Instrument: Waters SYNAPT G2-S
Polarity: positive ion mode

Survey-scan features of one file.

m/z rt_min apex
117.930 0.28 6.4e2
280.083 0.30 6.3e2
208.934 0.33 5.7e2
191.929 0.56 6.4e2
156.955 0.67 6.3e2
131.925 0.74 5.8e2
98.957 0.83 7.2e2
105.959 0.96 9.1e2
149.946 0.96 7.9e2
107.955 0.96 5.8e2
84.956 0.97 1.8e3
230.879 0.97 1.0e3
110.004 0.97 8.9e2
198.931 0.97 6.1e2
110.066 1.02 6.9e2
159.122 1.02 1.2e3
266.919 1.02 5.7e2
145.107 1.02 1.6e3
214.907 1.02 1.2e3
130.081 1.02 5.7e2
188.979 1.03 1.1e3
161.080 1.03 5.8e2
240.989 1.03 1.5e3
136.967 1.03 8.0e2
156.114 1.04 1.9e3
256.962 1.04 8.3e2
179.022 1.04 8.2e2
204.950 1.04 7.5e2
162.048 1.04 6.7e2
345.012 1.04 6.3e2
110.067 1.04 5.8e2
163.049 1.05 2.3e3
198.995 1.05 8.2e2
150.106 1.08 1.0e3
156.114 1.14 6.0e2
198.995 1.25 1.0e3
195.903 1.25 9.0e2
156.955 1.26 7.9e2
139.044 1.30 3.3e3
130.961 1.30 1.0e3
191.933 1.32 6.0e2
89.936 1.33 6.2e2
112.951 1.36 8.3e2
121.035 1.38 1.0e3
190.925 1.39 8.6e2
193.919 1.42 5.9e2
137.981 1.55 8.6e2
193.921 1.56 7.2e2
121.034 1.61 5.7e2
141.952 1.71 2.6e3
119.044 1.78 1.7e3
147.038 1.78 1.5e3
123.039 1.80 1.6e3
91.050 1.80 8.8e2
98.957 1.88 6.9e2
182.073 1.92 1.3e3
136.070 1.93 3.0e3
165.047 1.93 2.1e3
130.044 1.97 5.8e2
191.933 2.03 6.8e2
137.982 2.23 7.6e2
280.082 2.42 8.6e2
191.931 2.45 5.7e2
230.879 2.95 5.9e2
191.932 2.99 6.3e2
112.951 3.04 7.8e2
156.955 3.07 8.5e2
112.951 3.49 5.9e2
156.955 3.60 6.0e2
120.076 3.74 1.4e3
98.958 3.81 6.1e2
136.925 3.83 5.9e2
190.926 3.85 7.7e2
137.982 3.96 7.4e2
173.071 4.32 6.5e2
280.084 4.41 7.2e2
139.982 4.55 5.8e2
98.957 4.59 6.9e2
191.931 4.59 5.8e2
137.982 4.59 7.7e2
217.095 4.81 2.3e3
157.077 4.81 7.1e2
157.077 4.97 1.1e3
98.957 5.02 6.3e2
280.085 5.02 6.8e2
117.930 5.06 7.2e2
191.932 5.08 5.8e2
146.054 5.13 7.8e2
188.062 5.13 1.8e3
191.931 5.14 6.2e2
98.957 5.15 7.0e2
157.077 5.18 1.1e3
219.044 5.18 6.7e2
208.934 5.20 8.3e2
261.119 5.21 6.8e2
117.930 5.27 6.2e2
144.074 5.30 6.9e2
261.118 5.34 9.4e2
117.930 5.43 7.3e2
141.953 5.45 1.0e3
280.084 5.49 6.7e2
158.090 5.56 5.7e2
167.910 5.59 5.8e2
157.077 5.66 6.5e2
84.956 5.73 1.2e3
156.956 5.76 6.0e2
195.903 5.94 1.4e3
218.919 5.97 7.1e2
144.074 5.97 5.6e2
117.930 6.05 1.0e3
191.928 6.07 5.9e2
280.083 6.14 5.8e2
213.100 6.19 1.2e3
208.934 6.40 5.9e2
215.116 6.41 7.5e3
89.936 6.41 1.4e3
217.096 6.44 6.8e2
190.925 6.58 1.7e3
216.119 6.58 7.7e2
158.954 6.64 9.4e2
167.910 6.70 5.7e2
139.982 6.77 6.8e2
130.961 6.80 2.0e3
112.951 6.83 2.0e3
98.957 6.88 1.1e3
137.982 7.00 1.4e3
280.084 7.01 6.3e2
208.934 7.03 6.4e2
117.930 7.05 9.7e2
427.116 7.10 5.1e3
448.094 7.12 7.1e2
96.957 7.16 4.0e3
428.114 7.21 1.8e3
182.182 7.24 6.5e3
426.113 7.28 2.7e4
297.077 7.28 3.4e3
279.067 7.28 3.3e3
351.085 7.32 1.2e3
271.138 7.41 1.3e3
273.155 7.46 8.1e3
239.078 7.46 3.1e3
217.097 7.46 2.0e3
173.073 7.49 1.6e3
893.677 7.53 5.0e3
1191.321 7.53 3.5e3
794.718 7.56 1.2e4
893.994 7.56 1.2e4
752.889 7.56 8.1e3
841.698 7.56 5.9e3
793.827 7.56 5.1e3
753.157 7.56 5.1e3
715.446 7.56 4.0e3
1191.408 7.56 3.7e3
1191.656 7.56 3.5e3
840.469 7.56 3.1e3
892.803 7.56 3.0e3
229.130 7.56 1.9e3
893.933 7.62 1.7e4
841.405 7.62 1.4e4
841.466 7.62 1.4e4
893.869 7.62 1.4e4
841.348 7.62 1.4e4
893.808 7.62 1.3e4
794.661 7.62 1.3e4
953.394 7.62 1.1e4
894.057 7.62 1.1e4
841.290 7.62 1.1e4
953.327 7.62 1.1e4
794.607 7.62 1.0e4
1021.350 7.62 9.6e3
752.943 7.62 9.5e3
1021.494 7.62 9.1e3
752.840 7.62 9.0e3
893.684 7.62 8.9e3
841.582 7.62 8.8e3
841.644 7.62 8.7e3
794.552 7.62 8.6e3
841.171 7.62 8.3e3
1021.639 7.62 8.1e3
953.660 7.62 8.0e3
893.618 7.62 8.0e3
1021.424 7.62 8.0e3
1021.563 7.62 7.3e3
752.998 7.62 7.1e3
794.496 7.62 6.7e3
841.111 7.62 6.7e3
840.292 7.62 6.6e3
793.720 7.62 6.5e3
1099.838 7.62 6.5e3
1099.915 7.62 6.4e3
1099.993 7.62 6.3e3
1100.070 7.62 5.9e3
793.607 7.62 5.9e3
953.127 7.62 5.8e3
752.730 7.62 5.2e3
1099.761 7.62 5.1e3
752.047 7.62 5.0e3
751.998 7.62 5.0e3
1100.145 7.62 4.8e3
953.728 7.62 4.6e3
1021.208 7.62 4.6e3
1100.223 7.62 4.5e3
793.771 7.62 4.5e3
752.786 7.62 4.3e3
1191.492 7.62 4.2e3
894.305 7.62 4.2e3
752.155 7.62 4.2e3
715.294 7.62 3.9e3
841.762 7.62 3.9e3
892.931 7.62 3.8e3
1021.850 7.62 3.8e3
793.941 7.62 3.8e3
753.100 7.62 3.6e3
752.099 7.62 3.5e3
894.369 7.62 3.4e3
715.244 7.62 3.4e3
752.683 7.62 3.1e3
841.817 7.62 3.0e3
1099.606 7.62 2.9e3
793.888 7.62 2.7e3
715.348 7.62 2.6e3
893.743 7.66 1.2e4
794.777 7.66 1.1e4
841.524 7.66 1.0e4
1021.277 7.66 7.3e3
953.265 7.66 7.3e3
953.193 7.66 6.8e3
753.051 7.66 6.8e3
840.344 7.66 5.2e3
1191.577 7.66 4.9e3
840.525 7.66 4.7e3
894.247 7.66 4.5e3
714.396 7.66 4.4e3
793.545 7.66 4.4e3
840.406 7.66 4.2e3
893.056 7.66 3.6e3
1191.739 7.66 3.3e3
894.198 7.66 2.9e3
1100.302 7.66 2.9e3
892.868 7.66 2.7e3
714.345 7.66 2.7e3
1021.129 7.66 2.7e3
841.232 7.69 9.1e3
751.942 7.69 4.7e3
840.175 7.69 3.5e3
751.103 7.69 2.4e3
793.995 7.69 2.2e3
794.999 7.73 4.3e3
714.546 7.73 3.2e3
794.767 8.19 6.2e3
841.163 8.23 4.2e3
794.881 8.23 3.1e3
794.820 8.27 4.8e3
1021.417 8.37 4.8e3
793.825 8.37 2.8e3
893.794 8.44 4.8e3
794.652 8.54 6.8e3
1021.626 8.54 4.0e3
793.995 8.54 3.3e3
841.281 8.62 6.7e3
752.939 8.66 5.2e3
894.109 8.70 5.7e3
841.340 8.73 6.3e3
1100.139 8.73 5.3e3
894.049 8.83 6.6e3
893.862 8.87 6.1e3
953.317 8.87 4.4e3
841.692 8.87 3.5e3
794.709 8.91 5.1e3
893.923 8.94 8.6e3
953.584 8.94 5.2e3
794.986 8.94 4.1e3
752.883 8.94 3.2e3
953.515 8.98 5.9e3
894.177 9.04 5.1e3
953.718 9.04 3.8e3
841.457 9.08 6.1e3
794.765 9.08 4.5e3
953.253 9.12 5.1e3
841.400 9.15 6.9e3
841.222 9.19 4.0e3
841.576 9.28 6.6e3
841.635 9.28 4.7e3
1021.699 9.28 3.3e3
953.384 9.32 5.6e3
752.985 9.36 4.6e3
1021.340 9.39 5.1e3
1021.554 9.43 5.4e3
841.627 9.49 3.5e3
953.524 9.52 3.2e3
892.921 9.52 2.7e3
1099.908 9.52 2.6e3
953.589 9.56 4.0e3
893.795 9.56 4.0e3
261.114 9.56 2.4e3
953.787 9.60 2.5e3
1021.483 9.67 3.5e3
953.717 9.67 3.2e3
841.575 9.72 2.4e3
953.579 9.79 2.4e3
240.235 9.86 7.9e3
365.282 9.86 6.7e3
381.256 9.86 4.4e3
794.933 9.95 2.8e3
841.275 10.07 1.6e3
953.585 10.22 1.9e3
794.771 10.29 2.4e3
894.112 10.32 1.1e3
1021.545 10.33 1.3e3
953.449 10.34 3.0e3
96.963 10.39 1.5e3
149.026 10.41 1.4e3
115.966 10.43 1.2e3
141.986 10.46 9.9e2
98.986 10.50 1.0e3
174.995 10.52 1.1e3
332.336 10.65 3.9e3
393.314 10.68 2.2e3
268.267 10.68 2.0e3
409.288 10.71 2.4e3
371.330 10.71 9.2e2
402.363 10.85 1.9e3
841.308 10.90 9.3e2
824.329 10.92 1.7e3
285.207 10.92 6.5e2
310.239 10.97 1.7e3
288.257 10.99 2.9e3
337.240 10.99 5.8e2
326.383 11.02 1.6e3
149.062 11.06 1.6e3
337.109 11.09 3.5e3
818.374 11.09 1.3e3
186.188 11.09 9.2e2
244.231 11.12 1.2e4
227.204 11.12 2.2e3
266.212 11.16 3.1e3
226.220 11.16 1.1e3
62.061 11.16 7.3e2
839.299 11.19 4.9e3
823.324 11.19 2.8e3
604.334 11.19 7.4e2
341.098 11.22 8.1e2
360.368 11.26 1.3e3
621.341 11.29 1.5e3
819.376 11.29 6.1e2
322.184 11.29 5.8e2
430.394 11.31 1.6e3
841.296 11.31 1.1e3
818.369 11.34 7.9e2
149.026 11.34 7.8e2
325.215 11.35 1.4e3
523.267 11.35 6.7e2
124.966 11.37 9.5e2
400.384 11.37 6.6e2
270.106 11.41 5.7e2
200.204 11.49 5.8e2
327.082 11.53 3.3e3
388.399 11.62 1.2e3
279.236 11.62 6.9e2
285.098 11.65 7.6e2
211.112 11.65 7.3e2
289.159 11.65 6.6e2
98.986 11.71 1.6e3
249.188 11.71 1.0e3
235.173 11.74 2.3e3
603.330 11.74 2.1e3
161.098 11.74 1.5e3
155.049 11.74 1.1e3
243.888 11.74 6.7e2
275.113 11.77 1.0e3
283.083 11.77 9.1e2
457.297 11.80 1.2e3
892.550 11.80 7.7e2
215.128 11.80 6.8e2
584.313 11.80 5.6e2
848.525 11.84 7.8e2
365.141 11.87 5.3e3
381.115 11.87 2.3e3
163.078 11.87 1.5e3
355.229 11.87 8.4e2
105.035 11.92 9.7e2
577.213 11.92 7.2e2
512.292 11.96 2.6e3
484.261 11.96 9.3e2
804.500 11.96 8.2e2
505.190 11.99 3.7e3
395.212 11.99 2.6e3
489.217 11.99 1.9e3
299.166 11.99 1.5e3
467.233 11.99 6.6e2
335.130 12.02 1.5e4
351.104 12.02 8.0e3
399.256 12.02 7.6e3
149.026 12.02 5.4e3
437.213 12.02 1.6e3
421.238 12.02 1.6e3
91.056 12.02 1.1e3
205.089 12.02 9.4e2
121.030 12.02 6.3e2
368.430 12.06 1.6e3
